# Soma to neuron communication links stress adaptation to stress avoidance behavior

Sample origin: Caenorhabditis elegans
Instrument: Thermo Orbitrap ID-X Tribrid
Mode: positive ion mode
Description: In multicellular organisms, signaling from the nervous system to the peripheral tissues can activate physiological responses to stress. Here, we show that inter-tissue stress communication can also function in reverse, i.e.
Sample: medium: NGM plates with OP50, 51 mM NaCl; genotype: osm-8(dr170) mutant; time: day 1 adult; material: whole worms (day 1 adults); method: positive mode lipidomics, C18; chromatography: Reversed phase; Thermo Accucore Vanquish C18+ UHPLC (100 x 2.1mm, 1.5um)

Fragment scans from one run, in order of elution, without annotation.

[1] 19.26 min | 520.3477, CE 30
(73.801,21); (87.544,18); (88.112,100); (102.128,46); (331.996,21)

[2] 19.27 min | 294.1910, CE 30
(52.688,100); (56.525,94); (75.613,86); (88.380,100); (164.480,98); (179.109,87); (252.942,95)

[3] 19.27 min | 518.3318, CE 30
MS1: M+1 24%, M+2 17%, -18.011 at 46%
(59.060,49); (88.112,78); (102.128,100); (141.091,35); (227.942,36); (387.360,37); (398.783,37); (430.395,39); (486.466,37)

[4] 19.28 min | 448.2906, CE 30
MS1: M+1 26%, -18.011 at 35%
(59.196,9); (74.096,9); (88.112,100); (102.128,17); (192.644,9)

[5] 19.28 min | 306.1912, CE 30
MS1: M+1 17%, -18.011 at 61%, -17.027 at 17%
(59.057,96); (74.755,100); (79.487,96); (103.983,81); (154.006,88)

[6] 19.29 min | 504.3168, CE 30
(59.060,41); (63.038,24); (88.112,100); (102.127,46)

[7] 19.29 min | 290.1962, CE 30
(127.075,63); (146.821,52); (169.086,100); (187.977,87); (194.086,50); (227.945,57)

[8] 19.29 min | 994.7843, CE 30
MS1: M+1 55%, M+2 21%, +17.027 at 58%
(119.702,27); (155.290,23); (212.322,25); (216.420,25); (310.314,29); (587.506,100)

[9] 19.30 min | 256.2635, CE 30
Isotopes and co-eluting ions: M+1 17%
(63.994,10); (85.909,9); (149.012,10); (194.009,22); (256.263,100)

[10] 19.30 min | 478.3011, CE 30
(59.060,3); (88.112,100); (102.128,2); (236.006,1)

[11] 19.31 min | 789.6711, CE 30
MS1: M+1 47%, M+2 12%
(104.973,45); (117.052,39); (184.074,100); (492.280,45)

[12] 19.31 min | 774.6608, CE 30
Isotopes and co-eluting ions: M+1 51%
(109.101,49); (117.666,62); (184.074,100); (531.443,96)

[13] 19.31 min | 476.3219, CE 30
(59.060,52); (74.097,22); (88.112,100); (102.128,32)

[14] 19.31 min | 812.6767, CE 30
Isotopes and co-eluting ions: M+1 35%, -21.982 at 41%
(105.070,54); (109.101,68); (121.101,59); (161.133,100); (173.089,55); (184.074,61); (197.081,50); (337.403,59); (519.436,92); (541.429,64); (569.459,61)

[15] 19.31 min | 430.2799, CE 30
(83.047,18); (88.112,100); (110.330,16); (130.240,15); (141.052,19)

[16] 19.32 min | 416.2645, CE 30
(56.959,18); (88.112,100); (102.127,37); (120.088,19)

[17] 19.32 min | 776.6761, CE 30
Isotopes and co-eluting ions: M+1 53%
(88.112,74); (88.995,72); (89.059,75); (139.839,70); (157.128,84); (184.073,100); (242.019,69); (340.046,68); (360.021,77); (380.046,80); (452.321,72); (483.179,75); (522.781,70); (757.122,78)

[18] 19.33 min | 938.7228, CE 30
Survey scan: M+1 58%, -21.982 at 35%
(119.086,69); (121.101,100); (131.086,74); (145.101,60); (184.074,54); (201.164,99); (302.352,49); (311.079,53); (357.927,53)

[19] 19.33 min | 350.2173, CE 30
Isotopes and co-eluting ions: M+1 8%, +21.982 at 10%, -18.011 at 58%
(92.674,87); (107.678,98); (131.326,100); (132.419,86); (139.363,76); (151.686,81); (196.382,80)

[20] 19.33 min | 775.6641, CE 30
(162.210,69); (184.074,100); (236.232,73); (375.263,85); (566.326,67)

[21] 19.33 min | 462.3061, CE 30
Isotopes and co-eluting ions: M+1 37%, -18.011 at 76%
(88.112,100); (100.971,15); (102.128,46); (426.362,15)

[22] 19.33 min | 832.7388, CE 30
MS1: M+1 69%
(102.128,100); (129.682,25); (184.074,47)

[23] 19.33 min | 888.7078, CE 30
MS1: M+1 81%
(93.070,51); (95.085,66); (105.070,36); (131.086,60); (133.860,42); (184.073,47); (201.162,45); (209.194,38); (569.457,100); (722.005,40)

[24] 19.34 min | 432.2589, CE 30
(88.112,100); (135.080,12); (159.066,18); (203.079,14)

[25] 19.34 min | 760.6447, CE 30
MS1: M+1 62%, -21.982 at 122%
(81.071,47); (89.060,41); (95.086,44); (121.100,35); (184.072,34); (297.243,100); (309.937,31); (420.828,30); (503.409,89); (519.441,89)

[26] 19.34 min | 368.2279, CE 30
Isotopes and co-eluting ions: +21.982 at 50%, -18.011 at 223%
(80.908,96); (108.931,100); (274.090,95); (301.164,96)

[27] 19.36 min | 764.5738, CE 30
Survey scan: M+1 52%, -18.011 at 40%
(100.790,5); (102.128,100); (111.896,5); (192.640,5); (233.880,6)

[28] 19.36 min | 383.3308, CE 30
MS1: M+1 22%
(51.032,15); (88.112,20); (247.241,15); (317.885,12); (344.856,15); (383.330,100)

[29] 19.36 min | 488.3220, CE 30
(74.096,23); (88.112,100); (102.127,25); (112.137,25)

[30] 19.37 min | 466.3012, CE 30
(60.328,52); (88.112,100); (96.710,52); (125.591,51); (148.978,54); (260.376,57); (458.036,57)

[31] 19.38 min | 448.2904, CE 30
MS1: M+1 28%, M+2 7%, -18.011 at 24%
(67.969,9); (88.112,100); (102.127,16)

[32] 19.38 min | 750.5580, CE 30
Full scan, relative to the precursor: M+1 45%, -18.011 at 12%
(83.086,4); (88.112,100); (106.885,2); (109.101,3); (118.925,3); (121.101,3); (128.056,2); (135.117,5); (492.414,6); (506.428,7); (507.424,4)

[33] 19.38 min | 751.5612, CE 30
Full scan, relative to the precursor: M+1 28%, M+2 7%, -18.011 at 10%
(88.112,100); (89.116,12); (432.482,5); (468.422,7)

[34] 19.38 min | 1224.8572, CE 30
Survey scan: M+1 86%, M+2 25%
(200.077,86); (235.027,90); (364.848,100); (601.556,90)

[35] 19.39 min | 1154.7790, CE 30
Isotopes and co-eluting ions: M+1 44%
(133.065,100); (543.225,56); (761.059,74)

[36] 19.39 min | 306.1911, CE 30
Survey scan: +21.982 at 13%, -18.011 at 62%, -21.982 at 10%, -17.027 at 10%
(52.585,94); (54.825,82); (67.653,88); (118.456,100); (155.956,99)

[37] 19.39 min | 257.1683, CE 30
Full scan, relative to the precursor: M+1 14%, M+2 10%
(87.104,20); (95.942,16); (99.051,19); (200.908,16); (257.168,100)

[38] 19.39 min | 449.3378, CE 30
(51.788,25); (59.060,100); (74.494,23); (83.330,27); (88.112,95); (245.542,20)

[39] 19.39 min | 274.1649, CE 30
(53.081,70); (109.879,72); (113.060,100)

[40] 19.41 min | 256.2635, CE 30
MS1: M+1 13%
(161.114,11); (194.011,12); (220.863,10); (256.263,100)

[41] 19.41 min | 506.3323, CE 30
(67.011,14); (88.112,100); (237.023,12); (285.925,11); (293.164,12); (330.068,12)

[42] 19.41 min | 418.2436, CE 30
(52.630,19); (88.112,100); (101.828,23); (126.686,19); (141.514,22); (400.671,19)

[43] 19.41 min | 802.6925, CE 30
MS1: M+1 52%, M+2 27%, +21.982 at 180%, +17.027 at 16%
(131.490,69); (160.105,69); (184.074,100); (318.687,76)

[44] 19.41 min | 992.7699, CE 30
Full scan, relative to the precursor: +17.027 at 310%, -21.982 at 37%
(113.370,76); (499.423,86); (572.756,85); (688.978,100)

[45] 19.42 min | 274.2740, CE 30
(54.925,13); (55.773,13); (71.686,16); (93.567,13); (145.354,14); (145.653,14); (227.387,16); (248.021,19); (274.274,100)

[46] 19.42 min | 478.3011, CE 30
(52.011,1); (59.060,2); (83.080,1); (88.112,100); (102.128,2); (207.999,1)

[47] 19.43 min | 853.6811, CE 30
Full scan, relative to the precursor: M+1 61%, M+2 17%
(116.810,100)

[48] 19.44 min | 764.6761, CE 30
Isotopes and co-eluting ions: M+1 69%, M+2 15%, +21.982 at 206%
(86.711,4); (88.341,3); (102.128,100); (147.206,3); (275.148,4)

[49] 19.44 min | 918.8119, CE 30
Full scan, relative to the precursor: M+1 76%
(107.704,83); (123.328,100); (138.270,83); (218.925,96); (334.518,89); (388.817,88); (412.016,94)

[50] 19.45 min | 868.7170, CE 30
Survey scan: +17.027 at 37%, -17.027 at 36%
(114.935,100); (457.125,99); (835.419,91)

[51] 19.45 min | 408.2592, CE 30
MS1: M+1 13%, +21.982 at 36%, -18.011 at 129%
(51.589,82); (53.601,77); (56.418,78); (79.310,91); (97.064,88); (101.060,100); (247.549,92)

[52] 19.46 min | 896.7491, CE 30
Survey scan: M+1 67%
(95.085,8); (102.128,100); (112.004,10); (590.668,10); (896.745,31)

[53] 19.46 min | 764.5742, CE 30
(95.086,4); (102.128,100); (325.860,3); (647.669,4); (678.696,4)

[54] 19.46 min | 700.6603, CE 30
(105.000,100); (136.431,37); (152.557,36); (197.081,66)

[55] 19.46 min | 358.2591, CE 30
(64.965,17); (88.063,16); (88.112,100); (102.128,33)

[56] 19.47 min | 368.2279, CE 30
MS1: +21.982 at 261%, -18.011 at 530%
(58.798,100); (74.571,89); (76.377,90); (88.112,100); (147.717,98)

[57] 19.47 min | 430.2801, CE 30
(65.726,18); (74.695,17); (88.112,100); (99.435,16); (102.128,37)

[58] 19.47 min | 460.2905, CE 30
(74.096,28); (88.112,91); (102.128,62); (119.086,60); (159.065,100); (383.315,70)

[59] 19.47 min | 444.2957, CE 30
(88.112,100); (102.128,21); (180.807,17); (358.355,15)

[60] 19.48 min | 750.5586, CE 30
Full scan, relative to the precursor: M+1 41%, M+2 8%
(88.112,100); (102.127,3); (160.789,2); (178.783,2); (236.552,3)

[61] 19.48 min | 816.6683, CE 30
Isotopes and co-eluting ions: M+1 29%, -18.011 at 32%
(88.112,90); (174.190,100); (685.480,99); (793.560,100)

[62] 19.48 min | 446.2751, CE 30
(59.060,14); (88.112,100); (102.128,31); (221.432,12)

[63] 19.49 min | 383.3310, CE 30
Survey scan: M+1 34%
(118.084,18); (127.060,18); (180.110,18); (383.331,100)

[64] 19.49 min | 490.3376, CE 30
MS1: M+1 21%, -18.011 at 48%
(59.060,31); (88.112,100); (102.128,25); (239.198,14)

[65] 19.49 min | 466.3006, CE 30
(74.096,41); (88.112,100); (323.828,38)

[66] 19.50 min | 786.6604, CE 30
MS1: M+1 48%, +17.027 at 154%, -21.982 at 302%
(88.112,100); (95.086,56); (135.117,44); (137.927,33); (184.073,56); (354.672,38); (521.460,54)

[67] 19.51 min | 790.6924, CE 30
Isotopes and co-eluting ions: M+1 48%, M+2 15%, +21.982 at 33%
(89.059,100); (133.087,59); (134.865,63); (184.074,81); (410.744,49)

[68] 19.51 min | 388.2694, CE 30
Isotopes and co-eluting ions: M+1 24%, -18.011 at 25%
(88.112,100); (126.111,8); (191.171,10); (230.026,12)

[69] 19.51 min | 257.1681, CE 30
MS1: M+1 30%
(119.121,14); (134.025,13); (167.872,12); (257.167,100)

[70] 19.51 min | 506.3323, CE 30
(59.060,15); (88.112,100); (177.299,16); (295.887,14); (362.629,14)

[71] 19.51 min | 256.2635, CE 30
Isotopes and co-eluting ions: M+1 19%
(62.004,9); (64.081,10); (256.264,100)

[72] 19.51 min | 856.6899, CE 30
(342.127,82); (409.047,90); (642.947,73); (784.000,100)

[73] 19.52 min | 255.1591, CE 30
(64.615,77); (100.688,99); (101.403,100); (190.267,77); (247.463,87)

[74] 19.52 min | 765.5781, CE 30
(102.128,100); (103.131,7); (104.876,6); (353.343,6); (389.128,8); (521.442,15); (522.452,10)

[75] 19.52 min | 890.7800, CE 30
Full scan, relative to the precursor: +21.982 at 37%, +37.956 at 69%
(112.418,87); (255.156,89); (287.126,77); (614.088,100)

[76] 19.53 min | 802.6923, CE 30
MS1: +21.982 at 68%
(94.941,38); (184.073,100); (413.267,61); (663.838,42)

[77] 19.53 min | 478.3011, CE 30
(53.557,1); (57.462,1); (70.200,1); (70.322,1); (86.316,1); (88.112,100); (102.127,1); (167.348,1)

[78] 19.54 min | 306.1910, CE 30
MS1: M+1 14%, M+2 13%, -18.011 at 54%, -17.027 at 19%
(84.856,88); (126.015,100); (158.882,88)

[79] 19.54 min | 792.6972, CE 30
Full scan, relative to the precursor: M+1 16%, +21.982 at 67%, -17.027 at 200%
(83.980,82); (184.074,85); (253.742,88); (586.704,95); (601.091,100)

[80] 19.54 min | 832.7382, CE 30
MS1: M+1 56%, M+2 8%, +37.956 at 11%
(88.112,100); (102.128,60); (184.074,43); (258.111,31); (500.411,36); (520.008,35); (800.274,32)

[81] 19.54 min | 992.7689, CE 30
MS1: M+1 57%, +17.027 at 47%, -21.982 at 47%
(152.036,84); (223.827,100); (507.872,94); (823.794,88)

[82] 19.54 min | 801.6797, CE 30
(93.070,52); (95.085,50); (109.101,71); (121.101,59); (184.074,54); (506.428,66); (543.437,48); (544.443,100); (557.450,53); (558.462,93)

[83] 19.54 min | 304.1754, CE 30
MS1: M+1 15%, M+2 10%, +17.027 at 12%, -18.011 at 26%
(75.079,78); (90.932,79); (158.142,100); (183.211,81)

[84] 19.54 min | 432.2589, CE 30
(74.096,17); (88.112,100); (102.127,23); (171.864,14)

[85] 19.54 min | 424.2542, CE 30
(88.112,93); (89.060,100); (177.071,71); (239.149,68)

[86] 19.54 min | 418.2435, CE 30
(59.060,40); (61.964,31); (74.014,32); (88.112,100); (102.127,65); (176.122,31); (208.052,34); (375.116,35); (403.952,33)

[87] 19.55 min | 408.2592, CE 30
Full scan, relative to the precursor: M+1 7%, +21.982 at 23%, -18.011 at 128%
(105.568,100); (123.050,86); (201.515,93)

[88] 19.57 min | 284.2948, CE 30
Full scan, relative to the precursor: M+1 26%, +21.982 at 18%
(51.815,18); (54.058,15); (60.156,13); (95.304,15); (106.952,14); (118.486,14); (141.774,14); (156.266,16); (284.294,100)

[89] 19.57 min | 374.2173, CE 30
(59.060,27); (65.132,21); (65.365,24); (65.722,24); (72.278,23); (74.412,24); (88.112,100); (88.342,21); (98.294,25); (292.597,25)

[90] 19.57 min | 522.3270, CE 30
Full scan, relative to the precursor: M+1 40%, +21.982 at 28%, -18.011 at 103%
(77.231,21); (79.866,19); (88.112,100); (118.383,19); (173.147,18); (187.444,21); (199.512,21); (210.148,18); (272.451,19); (335.591,21)

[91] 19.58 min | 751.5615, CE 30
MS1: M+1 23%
(81.070,4); (81.983,4); (88.112,100); (89.116,13); (121.100,5); (243.834,4); (287.811,4); (493.419,6); (520.443,7); (521.447,9); (522.454,4)
